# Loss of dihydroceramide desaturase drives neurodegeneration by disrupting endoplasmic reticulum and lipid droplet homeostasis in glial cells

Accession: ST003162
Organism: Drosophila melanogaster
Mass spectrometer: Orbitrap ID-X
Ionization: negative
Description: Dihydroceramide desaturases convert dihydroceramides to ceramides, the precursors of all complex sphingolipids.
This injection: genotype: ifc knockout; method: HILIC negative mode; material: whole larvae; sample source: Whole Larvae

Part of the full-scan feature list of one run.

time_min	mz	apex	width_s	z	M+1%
7.67	114.936	2.1e4	14	-	-
7.67	96.978	1.9e4	5	-	-
7.67	107.050	1.8e4	18	-	-
7.67	119.050	1.7e4	8	-	-
7.67	201.658	1.4e4	4	-	-
7.67	136.052	1.4e4	7	-	-
7.67	141.031	1.4e4	3	-	-
7.67	142.041	1.3e4	14	-	-
7.68	91.022	1.5e5	4	-	-
7.68	114.056	1.5e5	3	-	-
7.68	89.024	1.0e5	4	-	-
7.68	99.020	8.2e4	3	-	-
7.68	173.489	8.2e4	3	-	-
7.68	91.030	7.5e4	12	-	-
7.68	83.025	6.4e4	16	-	-
7.68	135.045	5.1e4	8	-	-
7.68	764.203	4.3e4	4	1	40
7.68	130.041	2.6e4	6	-	-
7.68	112.986	2.6e4	31	-	-
7.68	78.957	1.7e4	6	-	-
7.68	402.995	1.5e4	4	-	-
7.68	118.041	1.4e4	9	-	-
7.68	167.036	1.3e4	10	-	-
7.69	255.233	1.6e5	68	-	-
7.69	283.264	1.3e5	62	-	-
7.69	97.041	6.6e4	12	-	-
7.69	227.202	6.1e4	12	-	-
7.69	116.072	5.0e4	15	-	-
7.69	225.186	3.4e4	8	-	-
7.69	92.025	3.1e4	42	-	-
7.69	121.029	1.9e4	71	-	-
7.69	282.015	1.1e5	8	-	-
7.69	261.030	4.1e4	6	-	-
7.69	926.256	3.1e4	4	-	-
7.69	82.030	3.0e4	25	-	-
7.69	132.020	2.9e4	47	-	-
7.69	253.218	2.5e4	9	-	-
7.69	163.040	2.2e4	3	-	-
7.69	113.024	1.5e4	4	-	-
7.70	782.115	7.7e4	5	1	36
7.70	259.031	1.8e4	3	-	-
7.70	151.040	1.4e4	5	-	-
7.71	88.040	1.7e5	2	-	-
7.71	120.057	1.3e4	8	-	-
7.72	130.014	2.9e4	7	-	-
7.72	88.041	1.3e5	2	-	-
7.72	260.042	4.3e4	6	-	-
7.72	260.044	1.7e4	7	-	-
7.73	93.001	2.7e4	5	-	-
7.74	91.022	1.2e5	4	-	-
7.74	205.035	1.1e5	4	1	10
7.74	141.021	6.1e4	1	-	-
7.74	260.020	1.6e4	5	-	-
7.75	112.052	5.4e4	6	-	-
7.75	99.020	7.7e4	5	-	-
7.75	782.117	3.1e4	2	-	-
7.75	130.041	1.8e4	3	-	-
7.76	103.040	3.8e4	12	-	-
7.78	205.035	1.4e5	2	-	-
7.78	125.024	1.9e4	30	-	-
7.79	129.513	9.2e4	3	-	-
7.79	157.052	1.9e4	3	-	-
7.80	358.000	4.9e4	13	-	-
7.81	114.056	1.0e5	2	-	-
7.84	665.216	1.3e5	9	1	24
7.84	184.986	6.5e4	3	-	-
7.84	194.928	3.8e4	8	-	-
7.84	93.001	2.8e4	12	-	-
7.84	118.942	1.3e4	13	-	-
7.85	99.020	5.8e4	5	-	-
7.86	88.988	4.7e4	7	-	-
7.86	130.041	1.3e4	2	-	-
7.87	184.986	8.5e4	6	1	4
7.87	521.075	1.2e4	3	-	-
7.87	114.056	1.9e5	12	-	-
7.87	128.035	1.8e5	5	-	-
7.87	145.062	1.7e5	2	-	-
7.87	146.046	1.7e5	2	-	-
7.87	117.019	1.0e5	2	-	-
7.87	141.021	9.7e4	2	-	-
7.87	130.087	9.3e4	29	-	-
7.87	89.025	7.4e4	4	1	6
7.87	90.010	7.2e4	21	-	-
7.87	99.020	7.1e4	3	-	-
7.87	129.019	6.0e4	2	-	-
7.87	119.025	5.8e4	9	-	-
7.87	602.151	5.6e4	2	-	-
7.87	116.072	5.2e4	18	-	-
7.87	161.046	5.0e4	2	-	-
7.87	260.027	4.4e4	2	-	-
7.87	118.051	4.2e4	53	-	-
7.87	101.024	3.9e4	2	-	-
7.87	115.004	3.8e4	2	-	-
7.87	98.025	3.8e4	2	-	-
7.87	439.076	3.7e4	2	-	-
7.87	135.045	3.6e4	8	-	-
7.87	140.012	3.2e4	3	-	-
7.87	123.902	3.0e4	12	-	-
7.87	181.070	2.9e4	2	-	-
7.87	113.036	2.8e4	11	-	-
7.87	179.056	2.8e4	2	-	-
7.87	134.047	2.7e4	28	-	-
7.87	174.957	2.6e4	15	-	-
7.87	306.076	2.6e4	2	-	-
7.87	121.041	2.5e4	99	-	-
7.87	127.051	2.4e4	2	-	-
7.87	173.009	1.9e4	2	-	-
7.87	666.220	1.8e4	7	-	-
7.87	173.489	1.7e4	2	-	-
7.87	194.082	1.7e4	3	-	-
7.87	104.035	1.7e4	2	-	-
7.87	356.989	1.6e4	8	-	-
7.87	110.940	1.4e4	31	-	-
7.87	199.001	1.2e4	2	-	-
7.88	203.104	1.2e5	8	1	7
7.88	282.953	2.3e4	6	-	-
7.89	421.075	1.5e5	7	1	10
7.90	96.970	3.5e4	14	-	-
7.90	119.025	3.3e4	3	-	-
7.91	88.988	3.0e4	11	-	-
7.91	101.024	2.1e4	12	-	-
7.92	112.052	5.0e4	3	-	-
7.94	666.221	1.2e4	6	-	-
7.95	505.990	4.2e4	10	1	10
7.95	426.022	1.3e4	9	1	12
7.96	253.071	3.5e4	8	1	6
7.96	527.960	1.2e4	7	1	17
7.97	112.052	4.5e4	3	-	-
7.98	113.036	2.0e4	3	-	-
7.99	97.041	4.7e4	6	-	-
8.00	116.035	1.9e4	25	-	-
8.00	157.052	1.8e4	7	1	13
8.01	303.039	1.3e4	8	-	-
8.02	88.041	1.1e5	4	-	-
8.02	114.056	8.4e4	4	-	-
8.02	275.089	1.2e4	9	-	-
8.04	91.030	4.4e4	12	-	-
8.04	93.001	2.5e4	4	-	-
8.05	103.040	3.0e4	4	-	-
8.08	242.115	1.4e5	8	1	9
8.08	113.036	2.5e4	7	-	-
8.09	260.125	7.4e4	7	1	8
8.09	97.041	5.0e4	10	-	-
8.09	119.025	3.4e4	14	-	-
8.09	159.031	2.0e4	15	1	8
8.09	157.052	2.0e4	6	-	-
8.10	114.020	1.3e4	30	-	-
8.11	116.929	2.2e4	17	-	-
8.11	276.028	1.3e4	6	-	-
8.13	174.957	2.8e4	3	-	-
8.15	101.024	1.6e4	2	-	-
8.16	156.946	4.9e4	3	-	-
8.18	157.052	1.6e4	5	-	-
8.18	90.971	1.6e4	3	-	-
8.18	827.271	1.4e4	17	-	-
8.20	130.041	1.2e4	3	-	-
8.21	119.025	3.5e4	6	-	-
8.22	96.960	6.0e4	4	-	-
8.22	173.009	4.7e4	3	-	-
8.22	92.026	1.9e4	28	-	-
8.23	112.052	5.1e4	12	-	-
8.23	112.986	2.1e4	24	-	-
8.23	82.030	2.0e4	39	-	-
8.23	191.011	1.8e4	7	-	-
8.23	130.041	1.2e4	3	-	-
8.23	191.029	1.1e4	3	-	-
8.24	129.019	5.1e4	4	-	-
8.24	294.994	2.6e4	11	-	-
8.24	113.036	2.3e4	34	-	-
8.24	246.978	2.1e4	7	-	-
8.24	90.971	4.3e4	4	-	-
8.24	74.025	3.9e4	15	-	-
8.25	87.009	9.5e4	4	1	4
8.25	173.009	6.9e4	8	-	-
8.25	99.020	6.5e4	9	-	-
8.25	95.006	4.8e4	9	-	-
8.25	90.010	3.9e4	13	-	-
8.25	103.040	3.8e4	11	-	-
8.25	116.072	3.2e4	6	-	-
8.26	126.989	1.3e5	7	1	12
8.26	128.035	1.3e5	5	-	-
8.26	178.051	1.2e5	21	-	-
8.26	168.999	5.9e4	9	1	6
8.26	231.000	3.9e4	8	-	-
8.26	217.016	2.4e4	9	-	-
8.26	228.967	1.9e4	8	-	-
8.26	597.046	1.5e4	7	1	24
8.26	405.029	1.2e4	10	1	14
8.27	129.019	6.2e4	3	1	6
8.27	86.975	1.9e4	3	-	-
8.28	405.017	5.0e4	6	1	13
8.28	85.030	4.4e4	7	-	-
8.28	74.025	4.1e4	6	-	-
8.28	114.996	3.5e4	8	-	-
8.28	74.994	2.0e4	10	-	-
8.28	388.953	1.4e4	6	1	14
8.28	95.980	1.3e4	22	-	-
8.29	147.030	4.4e4	10	-	-
8.29	90.971	4.3e4	7	-	-
8.29	173.488	1.2e4	8	-	-
8.29	173.489	1.2e4	8	-	-
8.30	119.025	3.6e4	3	-	-
8.32	126.989	1.1e5	5	-	-
8.32	101.024	1.8e4	20	-	-
8.33	98.025	3.5e4	11	-	-
8.34	86.975	3.2e4	5	-	-
8.34	130.041	1.5e4	8	-	-
8.34	388.954	1.3e4	5	-	-
8.35	83.025	4.0e4	4	-	-
8.36	191.025	3.6e4	4	1	7
8.36	93.001	2.5e4	12	-	-
8.36	100.986	1.5e4	11	-	-
8.38	97.041	3.8e4	2	-	-
8.39	112.052	4.6e4	6	-	-
8.39	91.030	4.2e4	20	-	-
8.39	78.959	2.0e4	7	-	-
8.40	130.087	6.4e4	26	-	-
8.42	744.087	1.1e4	6	1	21
8.42	86.975	3.8e4	26	-	-
8.44	350.921	3.4e4	7	-	-
8.45	130.041	1.2e4	5	1	12
8.46	112.986	1.5e4	4	-	-
8.48	98.025	2.9e4	5	-	-
8.48	78.959	1.9e4	6	-	-
8.50	118.051	1.6e4	13	1	7
8.51	350.920	4.8e4	16	-	-
8.52	96.960	3.7e4	5	-	-
8.53	78.959	1.6e4	7	-	-
8.57	214.937	2.7e4	61	1	13
8.58	94.981	1.8e5	7	-	-
8.58	97.041	3.3e4	5	-	-
8.60	119.025	3.2e4	12	-	-
8.61	178.051	9.9e4	4	-	-
8.61	157.052	1.7e4	5	-	-
8.62	101.024	1.6e4	4	-	-
8.63	123.902	1.7e4	7	-	-
8.64	96.960	3.7e4	12	-	-
8.65	88.040	9.0e4	3	-	-
8.66	98.025	2.6e4	3	-	-
8.66	78.959	1.4e4	3	-	-
8.67	118.051	1.5e4	3	-	-
8.68	96.960	3.1e4	3	-	-
8.68	98.025	2.9e4	4	-	-
8.68	113.036	2.0e4	11	-	-
8.68	92.025	1.7e4	4	-	-
8.68	112.986	1.6e4	12	-	-
8.68	166.054	1.4e4	107	-	-
8.69	196.939	3.8e4	33	-	-
8.70	87.009	1.3e4	2	-	-
8.73	119.025	3.4e4	8	-	-
8.73	157.052	1.6e4	4	-	-
8.73	118.051	1.6e4	8	-	-
8.74	112.052	4.2e4	7	-	-
8.75	93.001	2.4e4	5	-	-
8.75	101.024	1.8e4	36	1	5
8.75	123.902	1.6e4	9	-	-
8.75	132.020	1.5e4	15	-	-
8.75	78.959	1.4e4	4	-	-
8.76	173.009	7.8e4	12	1	6
8.76	98.025	3.1e4	6	-	-
8.76	85.030	1.8e4	4	-	-
8.76	92.025	1.7e4	11	-	-
8.76	130.041	1.3e4	4	-	-
8.76	114.020	1.2e4	17	-	-
8.76	87.009	1.2e4	4	-	-
8.77	128.035	9.4e4	5	-	-
8.77	112.052	4.1e4	11	-	-
8.80	119.025	3.2e4	5	-	-
8.80	112.986	1.6e4	9	-	-
8.81	129.019	7.0e4	11	1	7
8.81	341.108	1.5e4	4	-	-
8.81	157.052	1.4e4	3	-	-
8.82	94.981	1.8e5	3	-	-
8.82	96.960	3.7e4	7	-	-
8.82	116.025	1.4e4	4	-	-
8.82	87.009	1.4e4	5	-	-
8.82	78.959	1.2e4	4	-	-
8.88	112.986	1.6e4	4	-	-
8.88	116.929	1.2e4	10	-	-
8.90	94.013	1.3e4	34	-	-
8.92	113.036	2.0e4	10	-	-
8.92	87.009	1.3e4	5	-	-
8.93	91.022	8.6e4	4	-	-
8.93	119.025	3.1e4	10	-	-
8.96	92.025	1.6e4	6	-	-
8.98	98.025	2.7e4	3	-	-
8.98	86.975	2.2e4	6	-	-
8.99	462.068	4.1e4	7	1	14
9.00	462.067	5.4e4	9	1	11
9.00	230.530	4.8e4	7	2	16
9.00	112.052	4.3e4	21	-	-
9.01	98.025	3.0e4	19	-	-
9.02	103.040	3.0e4	24	-	-
9.02	112.986	1.7e4	6	-	-
9.03	130.087	6.1e4	21	-	-
9.03	91.030	4.2e4	27	-	-
9.03	100.986	1.7e4	39	-	-
9.03	132.020	1.6e4	25	-	-
9.04	128.035	1.1e5	18	-	-
9.04	178.051	9.6e4	5	-	-
9.04	135.045	3.4e4	41	-	-
9.04	119.025	3.3e4	9	-	-
9.04	82.030	1.8e4	18	-	-
9.05	92.025	1.8e4	4	-	-
9.05	112.986	1.7e4	4	-	-
9.05	308.154	1.6e4	12	-	-
9.05	87.009	1.4e4	14	-	-
9.05	114.020	1.3e4	14	-	-
9.06	119.025	3.1e4	2	-	-
9.08	93.001	2.7e4	4	-	-
9.09	307.151	1.5e5	12	-	-
9.09	145.098	1.3e4	8	1	8
9.09	130.041	1.2e4	20	1	10
9.10	178.051	9.8e4	15	-	-
9.10	116.072	2.2e4	4	-	-
9.10	157.052	1.8e4	5	-	-
9.10	192.023	1.7e4	9	-	-
9.10	133.014	1.4e4	10	-	-
9.11	113.036	2.1e4	17	-	-
9.11	118.051	1.6e4	18	1	7
9.11	112.986	1.6e4	4	-	-
9.11	159.031	1.3e4	6	-	-
9.12	119.025	3.1e4	2	-	-
9.12	86.975	1.9e4	4	-	-
9.13	93.001	2.7e4	12	-	-
9.14	130.087	6.0e4	4	-	-
9.14	134.047	1.9e4	28	-	-
9.14	92.025	1.7e4	6	-	-
9.15	130.041	1.3e4	9	-	-
9.16	86.975	1.7e4	4	-	-
9.18	98.025	3.2e4	7	-	-
9.20	86.975	2.0e4	10	-	-
9.20	116.025	1.6e4	23	-	-
9.20	118.051	1.5e4	7	-	-
9.21	157.052	1.7e4	3	-	-
9.21	159.031	1.2e4	5	-	-
9.22	97.041	3.8e4	4	-	-
9.22	135.945	2.5e4	40	-	-
9.25	112.986	1.8e4	14	-	-
9.26	128.035	1.0e5	4	-	-
9.26	159.031	1.3e4	4	-	-
9.29	119.025	2.9e4	3	-	-
9.30	133.014	1.9e4	3	-	-
9.30	130.041	1.2e4	3	-	-
9.31	101.024	1.6e4	5	-	-
9.32	103.040	3.2e4	15	-	-
9.32	157.052	1.9e4	7	-	-
9.33	91.022	9.7e4	3	-	-
9.34	92.025	1.7e4	8	-	-
9.36	96.960	4.6e4	23	-	-
9.36	159.031	1.3e4	4	-	-
9.37	130.087	6.0e4	13	-	-
9.37	112.052	4.4e4	12	-	-
9.37	95.025	1.2e4	13	-	-
9.40	100.986	1.6e4	13	-	-
9.40	132.020	1.5e4	7	-	-
9.41	341.108	3.1e4	3	-	-
9.41	133.014	2.0e4	3	-	-
9.41	86.975	1.8e4	8	-	-
9.41	130.041	1.2e4	6	-	-
9.43	116.928	1.5e4	4	-	-
9.44	159.031	1.4e4	8	-	-
9.45	116.072	2.5e4	11	-	-
9.45	157.052	1.9e4	11	-	-
9.46	178.051	9.2e4	4	-	-
9.46	196.939	3.9e4	38	-	-
9.46	113.036	2.1e4	3	-	-
9.48	96.960	4.3e4	4	-	-
9.48	101.024	1.7e4	15	-	-
9.49	88.041	9.1e4	4	-	-
9.50	92.025	1.7e4	13	-	-
9.50	112.986	1.5e4	5	-	-
9.51	86.975	1.7e4	8	-	-
9.54	141.021	4.3e4	3	-	-
9.54	87.009	1.2e4	18	-	-
9.54	130.041	1.2e4	11	-	-
9.55	94.013	1.4e4	18	-	-
9.56	116.929	1.4e4	21	-	-
9.56	234.924	1.4e4	68	-	-
9.56	114.020	1.3e4	44	-	-
9.57	178.051	9.5e4	6	-	-
9.59	119.025	3.0e4	3	-	-
9.60	94.981	1.8e5	4	-	-
9.60	128.035	1.1e5	20	-	-
9.60	178.051	9.8e4	3	-	-
9.60	196.939	3.8e4	11	-	-
9.60	103.040	3.1e4	12	-	-
9.60	100.986	1.7e4	4	-	-
9.61	113.036	2.2e4	9	-	-
9.61	157.052	1.8e4	3	-	-
9.61	87.009	1.1e4	3	-	-
9.62	93.002	2.6e4	4	-	-
9.65	103.040	3.2e4	4	-	-
9.66	91.030	4.4e4	39	-	-
9.66	116.025	1.5e4	18	1	10
9.67	119.025	3.2e4	6	-	-
9.67	92.025	1.9e4	15	-	-
9.67	157.052	1.7e4	3	-	-
9.68	94.981	1.8e5	6	-	-
9.68	97.041	4.3e4	4	-	-
